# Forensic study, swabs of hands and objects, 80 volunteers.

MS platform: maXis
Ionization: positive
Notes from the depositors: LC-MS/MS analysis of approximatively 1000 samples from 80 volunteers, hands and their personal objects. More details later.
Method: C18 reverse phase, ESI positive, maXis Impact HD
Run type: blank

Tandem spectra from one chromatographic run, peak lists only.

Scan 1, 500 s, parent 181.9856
141.961 100
159.969 46
163.961 46
97.965 40
118.969 39
177.984 38
163.920 33
115.978 30

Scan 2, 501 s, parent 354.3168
331.304 100
354.317 84
332.304 50
131.089 24
349.310 16
257.865 15
154.001 15
252.865 15
313.327 15
247.207 14
285.259 14
89.042 14
95.017 14
99.065 14
295.280 14
315.308 14
215.855 13
217.072 13
329.282 13
137.128 12
79.005 12
221.221 12
352.210 12
132.087 12
173.077 12
296.278 12
300.857 12
90.093 12

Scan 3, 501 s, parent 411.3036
197.951 100
226.952 97
116.051 89
204.082 85
387.177 78
172.134 76
172.114 74
100.048 71
372.997 65
250.868 64
345.892 62
195.072 61
117.047 57
409.081 53
213.005 47
404.823 43
363.256 42
322.339 31
346.229 28
368.228 24
406.725 22
265.185 18
86.967 15
168.151 14

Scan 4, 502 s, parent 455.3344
455.328 100
329.250 47
80.948 46
191.031 38
285.128 35
395.767 35
250.871 34
430.804 31
350.138 30
252.994 29
413.267 24
432.787 22
431.770 19
417.304 11
387.854 4

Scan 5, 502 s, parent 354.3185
354.316 100
331.300 73
349.318 47
313.293 41
131.089 34
201.206 31
127.075 31
112.066 29
99.059 28
330.897 27
332.317 27
111.121 26
117.088 26
107.052 25
113.077 25
352.285 25
255.206 24
260.031 24
350.326 23
147.082 22
114.945 22
138.096 22
103.061 21
117.071 21
145.109 21
315.319 21
352.229 21
207.045 20

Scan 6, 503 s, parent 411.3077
411.313 100
80.952 32
172.121 29
237.221 26
116.051 25
204.090 24
275.988 24
395.265 21
215.085 19
342.915 19
373.811 19
223.016 19
390.202 17
371.160 17
389.214 16
329.225 15
265.275 14
409.283 14
372.816 13
243.123 12
341.088 12

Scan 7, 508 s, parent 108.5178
98.512 100
97.513 37
87.005 31
97.527 29
88.511 27
86.512 25
78.332 13

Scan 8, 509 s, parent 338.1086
104.995 100
308.906 100
97.104 88
310.113 79
153.090 78
336.336 78
268.856 76
308.997 71
304.835 69
321.291 69
190.897 66
182.910 57
320.063 54
307.085 44
197.049 35
256.259 29

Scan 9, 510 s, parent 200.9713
135.958 100
178.000 77
178.950 68
158.960 48
193.007 48
133.983 30

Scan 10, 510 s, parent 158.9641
90.976 100
137.031 44
141.961 24
158.962 18

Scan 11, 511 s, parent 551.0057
527.997 100
115.972 58
537.005 54
532.576 50
243.986 48
509.440 48
118.958 46
526.999 44
528.997 42
208.920 41
225.043 41
384.752 39
549.340 39
177.036 38
167.935 37
185.891 37
454.861 37
540.491 37
292.228 36
472.021 36
297.224 35
402.774 35
538.030 35
538.491 35
221.068 34
369.963 34
434.850 34
135.972 33

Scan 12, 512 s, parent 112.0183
100.015 100
101.018 60
110.022 58
88.880 55
97.005 55
85.083 54
109.020 50
88.006 49
107.916 44
98.912 43
106.014 40
101.902 27
97.023 12
98.076 12

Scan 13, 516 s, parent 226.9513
158.964 100
226.955 60
202.995 55
211.127 49
161.970 46
184.975 43
185.124 43
143.955 40
99.967 39
101.055 38
210.919 37
207.185 32
90.977 29
163.935 29
140.999 27
209.155 10

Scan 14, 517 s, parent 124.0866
124.089 100
82.944 15
96.084 14

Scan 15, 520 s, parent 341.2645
341.263 100
339.264 67
216.930 45
191.026 44
325.308 40
277.175 38
242.854 37
206.896 36
283.910 36
192.896 33
105.038 32
261.176 30
183.074 27
339.233 26
221.108 26
338.135 24
311.855 23
339.345 23

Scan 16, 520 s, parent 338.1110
338.106 100
112.115 63
204.117 57
280.221 56
123.113 55
107.965 50
180.047 50
111.115 49
177.165 46
308.906 43
304.145 42
213.083 40
273.964 40
200.864 36
117.105 32
326.917 32
90.066 31
196.856 31
296.860 31
145.026 25
335.713 25
75.040 23
105.117 23
309.902 22

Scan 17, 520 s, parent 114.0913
114.092 100
111.515 58

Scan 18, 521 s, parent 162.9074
136.987 100
117.980 94
118.967 79
143.953 79
121.105 63
162.910 59

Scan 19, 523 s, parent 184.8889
179.982 100
116.971 89
161.972 81
117.980 66
98.960 51
129.971 45
127.973 43
140.999 42
139.986 41
184.887 41
143.958 40
142.986 39
163.961 36
99.976 34
118.978 34
119.973 33
141.978 30
128.020 16
118.038 7
132.151 5

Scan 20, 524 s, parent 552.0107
536.471 100
527.998 71
536.996 66
540.014 65
220.972 62
528.979 61
437.784 58
526.490 55
324.928 53
528.495 52
537.969 51
438.891 49
538.010 48
347.799 45
525.947 45
173.991 45
258.929 43
480.995 43
233.029 42
320.931 42
539.497 42
176.005 40
534.011 40
346.784 39
537.494 38
342.771 37
342.845 35
280.897 35

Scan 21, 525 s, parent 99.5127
99.513 100
74.935 37

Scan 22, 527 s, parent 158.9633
90.977 100
141.117 56
139.988 52
135.955 45
115.966 37
135.976 28
151.875 5

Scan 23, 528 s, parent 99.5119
89.003 100
87.997 79

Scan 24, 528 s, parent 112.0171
100.012 100
107.017 63
89.001 61
106.016 60
109.023 60
97.011 59
98.016 59
110.015 56
101.010 53
106.947 49
108.911 46
108.994 36
98.965 35

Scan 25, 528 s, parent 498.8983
226.957 100
160.069 48
222.111 46
406.736 45
190.902 43
252.864 43
158.965 42
331.023 41
357.245 39
349.788 38
369.350 38
306.078 35
388.848 34
364.833 33
476.382 33
284.916 32
285.802 30
430.742 30
496.129 30
241.066 29
318.865 29
326.816 29
184.878 27
235.073 26
381.156 26
451.005 26
451.381 25
496.388 24

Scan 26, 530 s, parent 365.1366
365.134 100
283.050 55
241.143 42
198.869 42
185.892 36
312.040 35
342.852 35
363.191 35
347.302 32
230.883 32
249.032 32
325.911 32
252.874 31
226.956 30
253.879 30
319.288 29
347.187 27
182.886 27
297.226 27
324.054 26
235.900 25
229.008 25
296.918 25
305.213 25
284.802 24
318.755 24
228.954 21
91.976 12

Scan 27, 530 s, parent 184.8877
99.967 100
117.977 54
127.974 42
142.979 42
140.999 41
161.966 41
114.955 39
184.885 39
143.961 38
132.970 34
98.965 32
116.969 32
163.968 31
141.982 30
179.982 29
107.071 28
162.967 24
139.987 22

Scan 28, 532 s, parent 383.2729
309.833 100
147.992 94
381.320 88
188.987 84
148.927 79
253.169 72
247.113 69
337.862 69
80.948 66
189.242 63
304.797 63
338.860 63
324.320 57
338.351 57
284.819 55
313.947 55
358.208 54
182.891 45
343.877 45
326.224 42
340.153 40
342.110 37
316.877 34
367.352 33
367.443 33
366.251 30
205.942 28
381.223 19

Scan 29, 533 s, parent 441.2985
226.952 100
203.037 78
90.980 70
258.814 64
352.796 62
295.143 60
439.312 60
324.816 59
227.989 57
181.019 56
229.978 56
280.887 56
313.288 54
269.850 53
252.868 49
303.888 49
306.900 46
307.081 46
412.934 44
191.026 43
229.794 42
334.846 39
218.921 38
394.996 37
127.955 36
304.169 33
341.194 32
284.842 27

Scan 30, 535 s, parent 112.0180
97.012 100
109.019 95
89.005 53
106.016 50
112.017 49
88.003 47
99.007 47
100.012 42
107.013 39
101.008 39
79.939 35
79.994 34
84.947 34
99.965 27
91.940 24
110.016 23
110.126 13

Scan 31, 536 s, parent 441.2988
441.301 100
308.906 36
107.984 32
174.999 29
90.976 27
439.250 25
190.033 25
425.236 25
271.217 23
191.903 21
138.124 20
158.967 20
226.952 20
277.145 20
162.888 19
216.917 19
239.988 19
315.139 18
392.791 18
385.345 17
206.887 17
309.042 17
423.320 17
372.180 16
170.991 15
310.883 15
208.900 13
306.946 11

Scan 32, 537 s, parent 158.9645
90.977 100
142.981 41
158.968 41
117.956 30
141.119 22
92.043 8

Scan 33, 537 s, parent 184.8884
161.966 100
117.979 80
179.977 53
98.961 33
139.985 30
143.961 27
140.996 25
116.973 25
132.961 23
118.015 22
162.970 22
100.959 21
116.903 21
145.946 21
147.041 17
184.889 15
114.953 13
99.972 12
144.983 10
162.199 7
162.098 6

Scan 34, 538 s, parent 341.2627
341.266 100
339.235 39
254.806 38
327.201 35
318.919 32
260.082 30
125.033 28
163.107 28
174.997 28
181.073 28
90.974 26
263.014 26
203.060 25
97.102 23
204.908 23
272.827 23

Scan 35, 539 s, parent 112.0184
109.020 100
98.008 60
97.009 48
100.014 40
106.015 40
99.007 28
88.004 18
104.938 11
108.847 11
110.016 5

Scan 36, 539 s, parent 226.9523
158.965 100
119.973 25
144.963 25
163.099 24
81.950 23
176.959 23
142.993 22
164.960 21
186.970 21
141.003 20
161.968 20
184.981 20
90.974 19
226.949 18
116.974 18
114.957 17
145.951 15
157.971 15
181.097 15
118.971 9

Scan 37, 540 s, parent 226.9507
90.978 100
158.964 58
114.960 27
127.987 22
190.131 18
163.963 18
146.962 16
117.979 15
185.982 14
200.969 14
116.972 14
142.986 14
143.984 14
161.965 14
169.130 14
203.003 14
179.979 13
80.945 10
145.951 10
184.982 9
182.897 8
186.984 7

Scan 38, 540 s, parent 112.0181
101.008 100
98.013 96
100.012 61
107.011 51
109.019 49
88.005 49
97.008 46
100.961 46
100.853 46
110.018 46
83.999 43
84.944 35

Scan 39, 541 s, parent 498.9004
226.946 100
451.344 73
454.839 50
441.307 47
329.164 43
90.976 40
250.909 40
475.386 38
204.089 37
252.881 37
216.917 36
296.997 36
406.914 36
409.790 35
171.012 34
203.048 33
496.808 33
255.801 33
496.329 33
455.883 32
341.915 30
362.934 30
497.396 30
158.963 29
184.892 28
302.822 28
294.925 28
320.860 27

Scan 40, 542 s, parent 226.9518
158.965 100
90.976 44
143.959 16
141.987 14
180.018 13
161.967 13
100.112 12
159.965 12
88.974 12
140.998 11
142.991 11
184.988 10
203.004 10
160.162 10
179.982 10
226.949 9
91.982 9
86.067 9
160.968 9
191.067 9
163.963 9
99.973 8
117.984 8
186.982 7
145.951 6
160.815 4
185.040 4

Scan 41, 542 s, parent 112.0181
100.014 100
97.008 55
99.120 49
98.009 45
92.002 43
110.018 33
103.862 29
107.013 29
106.016 28
110.112 15

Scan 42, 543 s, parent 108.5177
100.510 100
98.014 60
87.010 56
98.514 52
96.519 51
108.522 37

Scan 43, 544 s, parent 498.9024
226.951 100
252.890 39
107.965 36
90.985 35
184.881 35
185.887 35
90.972 34
99.110 34
352.811 34
366.849 33
454.266 33
328.886 32
338.882 32
269.906 31
256.061 30
158.970 30
452.362 30
284.814 29
454.766 28
496.502 28
284.068 28
430.912 28
479.333 28
457.139 27
216.925 27
431.064 27
224.119 26
89.056 25

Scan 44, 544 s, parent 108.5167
98.011 100
97.009 88

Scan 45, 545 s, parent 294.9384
158.965 100
226.952 96
90.977 76
231.857 37
277.138 35
253.969 33
213.107 29
278.152 29
293.203 25
182.888 22
254.889 21
237.953 21
250.852 20
90.078 9

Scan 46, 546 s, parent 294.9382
226.953 100
90.977 50
158.960 46
237.120 29
137.879 28
227.966 28
293.207 27
108.988 23
293.129 22
280.168 22
91.980 20
200.082 20
224.140 20
275.200 15
118.969 14
230.156 12
272.965 10
87.053 10

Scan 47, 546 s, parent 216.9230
191.139 100
90.974 90
136.928 90
80.950 83
157.001 61
89.878 58

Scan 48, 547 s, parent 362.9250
226.949 100
90.978 86
347.818 56
318.802 48
151.094 44
133.979 44
78.970 43
158.968 39
231.158 37
105.007 35
360.137 35
202.901 33
209.976 33
231.134 33
222.017 30
296.997 30
347.177 30
347.321 30
106.037 29
163.806 29
223.082 29
249.161 29
296.864 29
361.228 28
361.194 26
159.971 24
184.886 22
295.051 22

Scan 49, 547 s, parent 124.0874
124.087 100
107.077 4

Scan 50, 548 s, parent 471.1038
172.119 100
471.106 81
107.963 57
172.147 56
240.866 55
191.928 54
154.965 51
469.370 51
468.864 50
358.871 47
229.927 46
378.213 46
125.026 46
243.946 46
389.657 45
215.108 43
132.996 41
283.884 41
424.720 40
336.937 39
116.051 38
200.943 38
382.762 38
342.765 37
185.890 36
426.721 36
184.879 34
286.038 34

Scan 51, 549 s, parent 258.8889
90.974 100
113.024 47
205.880 46
211.904 45
254.978 44
240.228 43
213.008 39
223.174 38
241.094 38
246.913 35
257.106 35
254.927 25
144.959 5
